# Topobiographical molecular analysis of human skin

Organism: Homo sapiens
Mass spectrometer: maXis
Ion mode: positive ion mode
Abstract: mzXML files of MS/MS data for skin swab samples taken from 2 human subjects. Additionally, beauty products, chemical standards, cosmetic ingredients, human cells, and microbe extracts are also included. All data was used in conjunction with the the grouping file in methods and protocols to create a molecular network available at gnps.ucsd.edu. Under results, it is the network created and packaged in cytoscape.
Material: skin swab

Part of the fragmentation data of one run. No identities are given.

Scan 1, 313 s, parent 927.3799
BEGIN PEAKS
• 115.0631 (10.8)
• 155.0808 (13.6)
• 185.0977 (10.2)
• 213.0852 (10.2)
• 219.1148 (13.2)
• 248.1583 (10.5)
• 305.1872 (16.3)
• 331.1292 (10.8)
• 463.2404 (14.9)
• 507.2334 (11.5)
• 508.2479 (10.2)
• 627.2669 (12.9)
• 628.2927 (11.2)
• 867.3970 (11.9)
• 923.0192 (19.3)
• 924.0270 (14.6)
• 925.5257 (10.2)
• 927.3770 (100.0)
END PEAKS

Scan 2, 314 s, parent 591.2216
BEGIN PEAKS
• 127.0757 (18.0)
• 137.0587 (100.0)
• 175.0709 (16.1)
• 177.0544 (16.9)
• 189.0963 (14.5)
• 190.0238 (15.3)
• 201.0565 (19.2)
• 203.1075 (28.6)
• 205.0482 (37.6)
• 247.0586 (83.2)
• 295.1292 (14.5)
• 326.1445 (14.9)
• 327.1566 (54.5)
• 365.1288 (14.9)
• 435.2705 (13.3)
• 571.3403 (15.3)
• 589.2969 (14.9)
• 589.3351 (26.7)
END PEAKS

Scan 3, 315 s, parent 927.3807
BEGIN PEAKS
• 105.0725 (6.9)
• 117.0699 (10.7)
• 131.0860 (12.5)
• 143.0871 (11.5)
• 150.1052 (7.2)
• 157.1001 (13.8)
• 249.1615 (9.5)
• 285.1665 (7.4)
• 447.2216 (8.2)
• 487.8153 (7.7)
• 627.2664 (18.9)
• 687.2982 (9.7)
• 790.9886 (11.3)
• 923.0135 (15.9)
• 924.0243 (11.3)
• 924.4755 (7.4)
• 925.5458 (10.0)
• 927.3876 (100.0)
END PEAKS

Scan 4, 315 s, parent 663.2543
BEGIN PEAKS
• 93.0549 (8.9)
• 103.0566 (8.9)
• 249.1440 (15.5)
• 274.1225 (9.2)
• 321.1086 (100.0)
• 321.2031 (31.2)
• 322.1056 (15.1)
• 353.0778 (10.5)
• 365.1335 (59.9)
• 365.2245 (15.8)
• 366.1347 (9.9)
• 427.7091 (9.9)
• 471.1510 (9.2)
• 491.2817 (8.9)
• 501.3224 (8.9)
• 530.2991 (9.2)
• 625.3559 (12.2)
• 661.3948 (17.4)
END PEAKS

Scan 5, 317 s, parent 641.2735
BEGIN PEAKS
• 95.0504 (6.0)
• 119.0826 (6.7)
• 125.0944 (8.3)
• 129.0684 (7.3)
• 142.0762 (7.1)
• 157.1001 (11.9)
• 227.1253 (8.5)
• 264.1779 (6.4)
• 331.1915 (8.9)
• 332.1863 (6.0)
• 335.2144 (6.0)
• 337.2349 (8.7)
• 472.6842 (7.8)
• 625.8381 (6.0)
• 638.3208 (8.5)
• 639.3369 (15.4)
• 639.3829 (7.3)
• 641.2779 (100.0)
END PEAKS

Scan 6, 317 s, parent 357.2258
BEGIN PEAKS
• 100.9922 (7.9)
• 105.0322 (20.2)
• 105.0664 (7.0)
• 111.0824 (11.5)
• 141.0910 (7.0)
• 145.0072 (7.3)
• 157.0873 (16.9)
• 163.0739 (100.0)
• 167.1102 (7.3)
• 169.1234 (7.0)
• 189.1143 (7.0)
• 193.0387 (7.3)
• 203.1082 (7.3)
• 225.0905 (7.0)
• 297.1547 (7.9)
• 319.2198 (7.6)
• 340.1437 (8.7)
• 357.2220 (19.7)
END PEAKS

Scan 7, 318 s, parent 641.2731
BEGIN PEAKS
• 95.0872 (8.4)
• 97.1004 (8.1)
• 143.0831 (10.2)
• 153.0891 (13.5)
• 169.0872 (9.0)
• 199.1439 (12.3)
• 301.1814 (8.4)
• 329.1655 (12.3)
• 337.1097 (8.1)
• 361.1835 (8.1)
• 383.2400 (8.1)
• 581.2515 (8.4)
• 607.3380 (8.1)
• 623.3468 (9.6)
• 637.3191 (10.2)
• 638.3207 (13.9)
• 639.3425 (19.6)
• 641.2758 (100.0)
END PEAKS

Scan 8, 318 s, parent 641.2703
BEGIN PEAKS
• 94.0703 (9.9)
• 109.0640 (9.9)
• 117.0700 (15.0)
• 118.0755 (10.6)
• 143.0887 (10.2)
• 145.0996 (9.9)
• 209.9278 (9.9)
• 261.1082 (17.2)
• 282.2779 (36.1)
• 283.1489 (21.2)
• 300.2911 (13.9)
• 333.2017 (14.6)
• 345.1634 (12.8)
• 388.1637 (9.9)
• 607.3914 (10.2)
• 623.3785 (13.1)
• 639.3578 (15.3)
• 641.2791 (100.0)
END PEAKS

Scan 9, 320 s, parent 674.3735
BEGIN PEAKS
• 105.0331 (18.5)
• 149.0602 (18.2)
• 153.0907 (13.2)
• 163.0763 (22.8)
• 168.1062 (13.2)
• 227.1286 (17.5)
• 337.1029 (50.5)
• 343.1499 (20.1)
• 365.1348 (100.0)
• 397.2260 (14.9)
• 415.2340 (19.5)
• 469.2393 (16.5)
• 471.2473 (14.9)
• 619.3344 (13.2)
• 621.3174 (16.5)
• 639.3403 (15.2)
• 640.3488 (14.9)
• 674.3803 (13.9)
END PEAKS

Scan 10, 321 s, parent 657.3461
BEGIN PEAKS
• 105.0317 (29.5)
• 111.1180 (10.5)
• 121.0987 (11.2)
• 149.0597 (10.9)
• 161.0619 (12.0)
• 227.1290 (24.4)
• 337.1059 (36.0)
• 338.1049 (68.6)
• 339.1093 (100.0)
• 340.1135 (49.2)
• 341.1134 (21.3)
• 415.2277 (11.6)
• 469.2456 (24.0)
• 621.3143 (18.2)
• 639.3261 (18.2)
• 641.4190 (15.5)
• 655.3866 (15.5)
• 657.3396 (11.6)
END PEAKS

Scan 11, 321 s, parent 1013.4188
BEGIN PEAKS
• 119.0870 (14.6)
• 195.1270 (16.9)
• 197.1295 (10.5)
• 204.0896 (15.0)
• 221.1171 (9.7)
• 267.1591 (10.9)
• 269.1483 (13.1)
• 271.1613 (16.9)
• 281.1651 (9.7)
• 331.2055 (16.9)
• 344.2221 (10.5)
• 353.2064 (10.1)
• 428.9721 (10.5)
• 493.3371 (9.4)
• 653.2858 (17.2)
• 713.2921 (9.7)
• 1009.4576 (10.5)
• 1013.4283 (100.0)
END PEAKS

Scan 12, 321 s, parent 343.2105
BEGIN PEAKS
• 105.0336 (93.2)
• 106.0363 (14.5)
• 149.0580 (49.2)
• 150.9841 (9.3)
• 163.0752 (100.0)
• 164.0786 (22.2)
• 170.9964 (7.0)
• 181.1167 (8.0)
• 220.9889 (7.4)
• 238.9986 (8.6)
• 265.0135 (16.7)
• 267.0142 (19.8)
• 269.0064 (6.8)
• 283.0263 (40.7)
• 284.0272 (8.7)
• 285.0216 (19.8)
• 309.2358 (7.4)
• 325.2012 (8.2)
END PEAKS

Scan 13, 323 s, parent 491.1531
BEGIN PEAKS
• 105.0332 (7.7)
• 149.0594 (12.0)
• 249.0430 (3.2)
• 267.0531 (4.1)
• 334.0960 (100.0)
• 335.0975 (7.7)
• 371.0799 (4.4)
• 475.1059 (12.1)
• 476.1087 (3.7)
END PEAKS

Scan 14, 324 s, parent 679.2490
BEGIN PEAKS
• 125.0928 (3.4)
• 163.0747 (3.1)
• 227.1292 (3.2)
• 337.1043 (63.4)
• 338.1078 (19.1)
• 339.1085 (5.0)
• 365.1354 (100.0)
• 365.2335 (3.9)
• 366.1397 (19.1)
• 367.1446 (4.6)
• 368.2110 (3.1)
• 677.3708 (3.3)
END PEAKS

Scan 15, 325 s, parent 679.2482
BEGIN PEAKS
• 164.0769 (4.6)
• 337.1027 (55.3)
• 338.1090 (11.8)
• 339.1088 (3.1)
• 365.1343 (100.0)
• 366.1376 (21.9)
• 367.1396 (5.8)
• 474.2713 (3.0)
• 599.7545 (3.1)
• 623.3443 (3.4)
• 659.3838 (3.0)
• 677.3810 (4.3)
END PEAKS

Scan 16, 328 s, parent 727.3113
BEGIN PEAKS
• 107.0844 (8.0)
• 129.0759 (6.0)
• 139.0721 (5.6)
• 143.1062 (8.9)
• 163.1046 (5.4)
• 215.1099 (5.8)
• 225.1617 (11.1)
• 227.1326 (6.2)
• 239.1419 (7.0)
• 337.1084 (11.5)
• 366.2302 (6.0)
• 411.2324 (6.2)
• 608.2768 (5.8)
• 705.4047 (5.8)
• 724.3688 (5.6)
• 724.4105 (6.2)
• 725.4066 (9.9)
• 727.3123 (100.0)
END PEAKS

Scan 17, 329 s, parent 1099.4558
BEGIN PEAKS
• 105.0695 (13.0)
• 143.0844 (20.9)
• 145.0647 (9.8)
• 219.1189 (11.7)
• 245.1328 (12.3)
• 251.1408 (11.1)
• 281.1553 (13.0)
• 417.2403 (16.8)
• 477.2618 (16.1)
• 559.2739 (10.4)
• 620.2967 (12.7)
• 679.3024 (13.3)
• 739.3313 (19.0)
• 755.3561 (10.4)
• 859.3712 (11.7)
• 920.3959 (11.4)
• 980.4105 (12.0)
• 1099.4553 (100.0)
END PEAKS

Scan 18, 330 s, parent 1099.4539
BEGIN PEAKS
• 117.0692 (10.3)
• 119.0834 (14.6)
• 145.1019 (9.5)
• 193.0974 (15.1)
• 233.1357 (10.3)
• 235.1449 (10.8)
• 281.1418 (9.5)
• 417.2340 (10.8)
• 679.2934 (15.4)
• 739.3260 (11.5)
• 799.3577 (11.5)
• 859.3672 (11.5)
• 919.3807 (13.6)
• 920.3957 (16.4)
• 1039.4240 (10.3)
• 1039.4796 (9.7)
• 1096.5150 (10.5)
• 1099.4581 (100.0)
END PEAKS

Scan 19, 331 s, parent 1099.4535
BEGIN PEAKS
• 129.0682 (9.4)
• 131.0877 (9.6)
• 143.0829 (9.6)
• 147.0757 (9.6)
• 169.0966 (9.9)
• 201.1226 (10.8)
• 219.1164 (9.4)
• 247.1475 (9.4)
• 263.1576 (10.8)
• 417.2336 (14.0)
• 680.3054 (9.6)
• 799.3644 (11.3)
• 860.3735 (11.8)
• 919.3862 (10.6)
• 919.3967 (16.6)
• 1039.4338 (11.6)
• 1096.5065 (9.9)
• 1099.4535 (100.0)
END PEAKS

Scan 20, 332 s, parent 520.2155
BEGIN PEAKS
• 98.9824 (6.7)
• 99.0429 (8.0)
• 105.0329 (38.9)
• 124.9987 (9.5)
• 149.0585 (100.0)
• 150.0623 (8.5)
• 184.0709 (27.7)
• 193.0841 (21.2)
• 195.0687 (6.7)
• 209.1162 (7.2)
• 276.1537 (6.5)
• 279.0555 (6.5)
• 293.1010 (31.4)
• 296.2231 (6.7)
• 337.1288 (18.2)
• 338.1257 (10.0)
• 503.3496 (9.2)
• 517.3033 (9.2)
END PEAKS

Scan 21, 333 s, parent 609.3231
BEGIN PEAKS
• 97.1005 (11.7)
• 122.0787 (5.8)
• 151.1079 (7.1)
• 157.0951 (6.3)
• 163.0132 (6.1)
• 171.1227 (6.1)
• 211.0701 (6.1)
• 267.1520 (11.4)
• 293.1742 (9.2)
• 337.1007 (9.5)
• 355.2159 (7.3)
• 365.1303 (12.2)
• 573.3319 (6.3)
• 584.2133 (6.1)
• 593.4084 (7.1)
• 606.3798 (6.6)
• 607.3502 (13.4)
• 609.3218 (100.0)
END PEAKS

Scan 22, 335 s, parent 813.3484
BEGIN PEAKS
• 109.0633 (11.6)
• 117.0681 (5.3)
• 119.0836 (6.7)
• 121.0988 (7.2)
• 129.0691 (8.4)
• 143.0840 (7.0)
• 159.1152 (6.9)
• 251.1762 (6.3)
• 293.1993 (6.7)
• 311.2015 (6.7)
• 312.2008 (9.7)
• 367.1761 (6.2)
• 453.2240 (10.5)
• 469.2316 (6.3)
• 809.5032 (6.5)
• 810.4024 (6.7)
• 810.4399 (6.2)
• 813.3499 (100.0)
END PEAKS

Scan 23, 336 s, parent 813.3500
BEGIN PEAKS
• 117.0688 (8.0)
• 121.0638 (11.3)
• 131.0848 (16.8)
• 155.0857 (8.8)
• 159.1166 (9.9)
• 251.1807 (22.1)
• 311.1971 (8.8)
• 363.1891 (8.6)
• 374.1870 (8.0)
• 453.2248 (9.1)
• 513.2434 (9.1)
• 514.2587 (9.4)
• 539.2092 (8.3)
• 575.2811 (10.5)
• 619.0035 (7.7)
• 636.4070 (8.0)
• 732.3723 (8.8)
• 813.3488 (100.0)
END PEAKS

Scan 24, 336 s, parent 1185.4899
BEGIN PEAKS
• 129.0677 (10.6)
• 131.0841 (9.5)
• 167.0850 (8.6)
• 213.1317 (9.1)
• 225.1324 (8.9)
• 261.1611 (11.7)
• 443.2535 (11.5)
• 503.2833 (12.4)
• 825.3559 (10.2)
• 885.4006 (13.3)
• 945.4133 (30.4)
• 946.3999 (9.8)
• 1005.4409 (19.3)
• 1006.4428 (13.1)
• 1065.4539 (18.0)
• 1066.4507 (14.4)
• 1181.5435 (18.6)
• 1185.4926 (100.0)
END PEAKS

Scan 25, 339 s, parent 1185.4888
BEGIN PEAKS
• 119.0850 (16.3)
• 131.0850 (23.1)
• 256.1294 (11.7)
• 367.1974 (14.0)
• 503.2734 (14.0)
• 825.3600 (20.8)
• 885.3795 (15.5)
• 946.4191 (18.9)
• 1005.4139 (40.9)
• 1006.4261 (18.2)
• 1065.4565 (20.5)
• 1066.4474 (17.0)
• 1067.4602 (13.6)
• 1125.4689 (16.7)
• 1126.4883 (13.3)
• 1180.5354 (18.2)
• 1182.5616 (15.9)
• 1185.4915 (100.0)
END PEAKS

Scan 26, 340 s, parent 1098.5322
BEGIN PEAKS
• 111.0447 (20.0)
• 155.0689 (90.0)
• 163.1097 (19.2)
• 177.0906 (34.6)
• 220.1221 (27.7)
• 221.1143 (20.0)
• 221.1705 (19.2)
• 230.1657 (19.2)
• 271.1581 (19.2)
• 315.1974 (19.2)
• 375.2221 (23.8)
• 380.0631 (19.2)
• 656.2958 (21.5)
• 768.2680 (20.8)
• 799.3420 (29.2)
• 979.3963 (20.8)
• 1096.5862 (20.0)
• 1098.5403 (100.0)
END PEAKS

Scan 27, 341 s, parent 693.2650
BEGIN PEAKS
• 125.0977 (14.3)
• 141.0932 (9.6)
• 157.0975 (9.3)
• 163.0715 (15.4)
• 197.0815 (9.3)
• 227.1296 (14.3)
• 252.1611 (9.3)
• 263.1846 (10.4)
• 337.2018 (9.6)
• 351.1199 (62.8)
• 352.1177 (20.4)
• 365.1307 (100.0)
• 366.1346 (39.6)
• 489.8238 (10.0)
• 498.2641 (9.3)
• 579.8675 (9.6)
• 691.3901 (18.9)
• 691.4431 (18.2)
END PEAKS

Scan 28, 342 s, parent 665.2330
BEGIN PEAKS
• 143.1036 (4.1)
• 154.9840 (4.1)
• 279.1019 (4.1)
• 291.1940 (4.2)
• 323.8505 (5.0)
• 337.1035 (51.0)
• 338.1061 (14.7)
• 351.1180 (100.0)
• 352.1228 (26.2)
• 419.3091 (4.2)
• 447.2847 (5.9)
• 457.2879 (4.2)
• 472.0400 (4.2)
• 509.2680 (4.2)
• 645.3904 (4.5)
• 662.3798 (4.8)
• 663.3318 (5.8)
• 663.3808 (5.9)
END PEAKS

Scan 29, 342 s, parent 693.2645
BEGIN PEAKS
• 95.0853 (7.9)
• 149.0935 (8.1)
• 163.1045 (5.4)
• 164.0809 (10.4)
• 165.0322 (5.4)
• 228.0350 (5.4)
• 260.9948 (5.4)
• 337.0997 (7.1)
• 351.1183 (79.3)
• 352.1242 (21.7)
• 353.1340 (8.3)
• 365.1351 (100.0)
• 366.1380 (29.2)
• 367.1025 (5.2)
• 367.1439 (9.6)
• 642.3736 (5.4)
• 691.3435 (6.3)
• 691.3820 (12.3)
END PEAKS

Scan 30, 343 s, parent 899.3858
BEGIN PEAKS
• 117.0685 (16.8)
• 122.1050 (5.9)
• 129.0672 (10.5)
• 130.0716 (5.9)
• 131.0820 (12.4)
• 145.1013 (10.3)
• 197.1300 (9.2)
• 235.1540 (7.8)
• 249.1628 (9.2)
• 277.1917 (11.6)
• 278.1958 (7.8)
• 337.2140 (14.1)
• 419.2143 (8.2)
• 479.2289 (9.7)
• 517.2810 (6.3)
• 539.2492 (11.8)
• 719.3190 (6.5)
• 899.3843 (100.0)
END PEAKS
